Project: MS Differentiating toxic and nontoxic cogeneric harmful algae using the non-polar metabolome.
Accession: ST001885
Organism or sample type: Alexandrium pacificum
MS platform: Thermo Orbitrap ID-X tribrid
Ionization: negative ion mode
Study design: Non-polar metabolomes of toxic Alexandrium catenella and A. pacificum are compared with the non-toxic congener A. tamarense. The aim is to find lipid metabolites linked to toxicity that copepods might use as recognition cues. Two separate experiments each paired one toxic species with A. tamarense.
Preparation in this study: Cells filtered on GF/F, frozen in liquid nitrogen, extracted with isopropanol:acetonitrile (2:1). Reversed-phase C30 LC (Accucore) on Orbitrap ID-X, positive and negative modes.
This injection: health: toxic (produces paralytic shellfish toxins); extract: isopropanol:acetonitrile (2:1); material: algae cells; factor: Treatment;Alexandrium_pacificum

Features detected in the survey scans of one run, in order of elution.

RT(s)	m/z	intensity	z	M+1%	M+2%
274	835.740	5.5e5	1	53	-
274	817.693	4.6e5	1	69	-
274	789.548	3.7e5	-	-	-
274	819.745	3.6e5	-	-	-
274	1297.943	3.1e5	1	74	-
274	733.599	2.8e5	-	-	-
274	719.558	2.4e5	-	-	-
274	906.785	2.1e5	-	-	-
274	665.600	2.1e5	-	-	-
274	577.556	8.3e5	1	42	-
274	550.494	7.6e5	-	-	-
274	737.667	7.2e5	-	-	-
274	889.751	4.6e5	-	-	-
274	494.467	3.9e5	-	-	-
274	635.525	3.3e5	-	-	-
274	953.651	2.5e5	-	-	-
274	481.427	2.3e5	-	-	-
274	539.469	2.1e5	-	-	-
275	551.506	1.3e6	1	37	-
275	675.465	6.4e5	1	44	-
275	555.441	2.7e5	-	-	-
275	762.706	2.3e5	-	-	-
275	788.545	5.9e5	-	-	-
275	566.478	4.3e5	-	-	-
275	818.555	3.3e5	1	65	-
276	681.542	1.2e6	1	39	-
276	841.530	7.7e5	1	49	-
276	800.590	3.0e5	-	-	-
276	667.615	3.0e5	-	-	-
276	889.787	2.1e5	-	-	-
276	763.719	2.0e5	-	-	-
276	887.519	1.9e5	-	-	-
276	622.505	1.3e6	1	44	-
276	763.514	6.1e5	1	47	-
276	774.574	3.4e5	-	-	-
276	804.717	2.8e5	-	-	-
276	844.594	2.1e5	-	-	-
276	624.521	1.9e5	-	-	-
277	1110.645	1.2e6	1	68	33
277	713.586	1.9e5	-	-	-
